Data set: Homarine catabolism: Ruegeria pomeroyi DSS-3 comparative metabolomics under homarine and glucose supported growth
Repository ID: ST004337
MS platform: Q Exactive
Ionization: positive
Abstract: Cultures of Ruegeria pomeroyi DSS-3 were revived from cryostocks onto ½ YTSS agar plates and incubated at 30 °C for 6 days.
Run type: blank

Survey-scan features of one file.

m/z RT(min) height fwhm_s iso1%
113.0601 0.10 1.1e5 4 -
135.1170 0.10 1.0e5 6 -
139.1119 0.10 8.2e4 5 -
115.0506 0.12 1.3e5 4 -
97.0653 0.12 1.3e5 4 -
138.0663 0.12 1.3e5 4 -
95.0861 0.12 1.1e5 4 -
202.1089 0.12 1.0e5 5 -
153.0772 0.12 1.0e5 6 -
100.0874 0.12 1.0e5 4 -
111.0669 0.12 9.4e4 4 -
154.0611 0.12 8.0e4 3 -
127.0504 0.12 6.3e4 4 -
128.0457 0.12 5.9e4 5 -
103.0507 0.12 5.5e4 4 -
85.0526 0.12 5.4e4 3 -
123.1171 0.12 4.3e4 6 -
116.0709 0.12 4.2e4 7 -
130.0977 0.12 3.4e4 5 -
121.1014 0.12 3.3e4 9 -
227.4338 0.12 3.1e4 7 -
108.0448 0.12 2.5e4 5 -
392.2873 0.12 2.0e4 12 -
115.1233 0.14 1.4e5 9 -
112.0873 0.14 1.3e5 6 -
127.0868 0.14 1.2e5 6 -
168.0691 0.14 1.2e5 5 -
145.1700 0.14 1.2e5 5 -
87.0923 0.14 1.2e5 5 -
85.0767 0.14 1.2e5 15 -
122.0716 0.14 7.4e4 7 -
115.0870 0.14 7.3e4 6 -
316.2846 0.14 7.2e4 5 -
117.0662 0.14 7.2e4 7 -
109.0764 0.14 6.9e4 19 -
143.0816 0.14 6.3e4 5 -
139.0504 0.14 6.3e4 4 -
110.0604 0.14 6.3e4 5 -
113.0462 0.14 5.9e4 58 -
299.2582 0.14 5.8e4 5 -
166.0976 0.14 5.7e4 6 -
155.1180 0.14 5.6e4 8 -
154.1339 0.14 5.5e4 6 -
132.1021 0.14 5.5e4 15 -
141.0659 0.14 5.5e4 7 -
360.3111 0.14 5.5e4 5 -
297.2425 0.14 5.4e4 6 -
131.0817 0.14 5.3e4 5 -
129.1024 0.14 5.3e4 5 -
127.0618 0.14 5.2e4 11 -
168.1133 0.14 5.2e4 5 -
152.0819 0.14 5.1e4 5 -
103.0871 0.14 4.9e4 65 -
60.0561 0.14 4.7e4 4 -
169.0972 0.14 4.7e4 4 -
195.1235 0.14 4.5e4 6 -
332.2798 0.14 4.5e4 5 -
128.0708 0.14 4.5e4 5 -
157.0973 0.14 4.4e4 7 -
162.0762 0.14 4.4e4 6 -
141.1024 0.14 4.3e4 6 -
140.1183 0.14 4.3e4 5 -
130.0865 0.14 4.3e4 32 -
156.0768 0.14 4.3e4 6 -
116.0822 0.14 4.2e4 8 -
145.0973 0.14 4.0e4 8 -
155.0816 0.14 4.0e4 4 -
136.0871 0.14 4.0e4 5 -
144.0769 0.14 4.0e4 5 -
76.0764 0.14 3.9e4 27 -
131.1181 0.14 3.8e4 12 -
169.0722 0.14 3.8e4 8 -
182.0926 0.14 3.5e4 6 -
154.0975 0.14 3.4e4 6 -
148.0870 0.14 3.2e4 8 -
330.2640 0.14 3.1e4 7 -
168.0768 0.14 3.1e4 7 -
169.1086 0.14 3.1e4 7 -
141.0772 0.14 3.0e4 6 -
193.1338 0.14 2.8e4 12 -
153.0660 0.14 2.7e4 8 -
167.0817 0.14 2.7e4 7 -
108.0560 0.14 2.7e4 6 -
155.0929 0.14 2.7e4 6 -
134.0714 0.14 2.5e4 5 -
269.2112 0.14 2.5e4 6 -
170.0926 0.14 2.4e4 15 -
148.0962 0.14 2.4e4 7 -
171.0765 0.14 2.3e4 8 -
129.0773 0.14 2.3e4 10 -
142.0612 0.14 2.1e4 8 -
170.1289 0.14 2.0e4 8 -
157.0610 0.14 2.0e4 8 -
176.0920 0.14 1.8e4 7 -
158.0926 0.14 1.8e4 15 -
145.0609 0.14 1.6e4 12 -
86.0607 0.15 1.3e5 31 -
520.3556 0.15 1.0e5 14 -
259.1477 0.15 9.2e4 7 26
130.0613 0.15 8.8e4 15 -
257.1532 0.15 8.6e4 11 -
88.0512 0.15 8.1e4 52 -
256.1328 0.15 7.8e4 4 -
102.0667 0.15 7.8e4 38 -
177.0548 0.15 7.3e4 8 -
89.0715 0.15 5.2e4 7 -
352.2596 0.15 4.0e4 9 -
268.1545 0.15 3.8e4 8 -
324.2171 0.15 3.6e4 7 -
312.2294 0.15 2.6e4 13 -
107.0707 0.15 2.6e4 10 -
160.0970 0.15 2.6e4 15 -
245.0956 0.15 1.9e4 15 -
199.1695 0.15 1.8e4 64 -
343.2956 0.17 4.9e4 64 -
428.2758 0.17 4.3e4 29 -
117.1139 0.17 1.9e4 7 -
183.1017 0.17 1.7e4 9 -
121.0889 0.17 1.5e4 61 -
397.3984 0.17 1.5e4 6 -
98.9847 0.18 3.3e4 28 -
147.0806 0.18 1.9e4 22 -
198.1126 0.18 1.6e4 8 -
355.3687 0.18 1.5e4 10 -
227.2006 0.20 1.5e4 60 -
124.0395 0.20 1.4e4 12 -
133.0762 0.22 2.5e4 60 -
124.1033 0.22 1.5e4 55 -
95.0690 0.22 1.4e4 23 -
399.3945 0.22 1.3e4 5 -
129.0661 0.25 1.1e5 62 -
67.0424 0.25 2.7e4 62 -
226.2108 0.25 1.3e4 4 -
186.1854 0.25 1.3e4 50 -
198.1490 0.27 4.0e4 61 -
89.1079 0.27 3.1e4 60 -
137.1074 0.27 2.7e4 62 -
72.0815 0.29 1.3e5 53 -
91.0297 0.29 9.9e4 18 -
364.3421 0.29 1.6e4 11 -
106.0656 0.30 2.2e4 45 -
273.2538 0.32 3.6e4 44 -
180.0445 0.32 1.7e4 29 -
240.1706 0.32 1.4e4 59 -
130.0653 0.33 1.8e4 45 -
79.0423 0.33 1.5e4 53 -
184.8891 0.33 1.5e4 18 -
358.2337 0.35 3.1e4 31 -
133.0636 0.35 2.9e4 27 -
134.0966 0.35 2.2e4 62 -
309.0408 0.35 1.4e4 28 -
162.0088 0.37 1.6e4 58 -
70.0659 0.39 1.1e5 81 -
213.1475 0.39 1.3e4 20 -
181.1700 0.40 1.4e4 49 -
164.0669 0.40 1.4e4 52 -
493.3273 0.42 2.1e4 58 -
424.3632 0.43 1.5e4 59 -
142.1170 0.45 1.6e4 55 -
120.0810 0.45 1.5e4 59 -
341.1036 0.47 1.4e4 31 -
168.9461 0.47 1.4e4 34 -
148.0394 0.49 1.4e4 8 -
144.9275 0.50 7.4e4 64 -
164.1365 0.50 2.1e4 63 -
212.0329 0.52 1.7e4 49 -
97.0845 0.55 1.7e4 58 -
158.0965 0.58 1.3e4 36 -
144.0808 0.58 1.3e4 58 -
122.0716 0.60 1.1e5 4 -
124.0871 0.60 7.0e4 39 -
137.0823 0.60 5.6e4 7 -
136.0871 0.60 5.2e4 4 -
149.0823 0.60 3.5e4 7 -
107.9672 0.60 2.3e4 60 -
150.1027 0.60 1.9e4 12 -
99.0670 0.60 1.4e4 9 -
367.0941 0.62 1.4e4 22 -
174.1854 0.62 1.4e4 11 -
132.0558 0.66 1.6e4 45 -
304.2846 0.68 1.4e4 51 -
384.3586 0.73 3.2e4 62 -
165.1469 0.73 2.2e4 60 -
243.2068 0.75 2.4e4 61 -
127.0755 0.75 1.5e4 34 -
91.0508 0.78 1.4e5 12 -
78.9564 0.80 2.4e4 53 -
229.1913 0.80 1.5e4 31 -
107.0859 0.80 1.3e4 27 -
256.0591 0.81 1.5e4 54 -
193.0949 0.83 1.9e4 33 -
135.1017 0.83 1.6e4 59 -
438.3790 0.83 1.5e4 60 -
247.1654 0.83 1.4e4 59 -
106.0867 0.86 8.1e4 54 -
278.2028 0.86 1.3e4 38 -
163.0755 0.88 2.2e4 64 -
226.2107 0.88 1.4e4 42 -
256.1657 0.90 2.6e4 62 -
680.4802 0.90 2.0e4 32 43
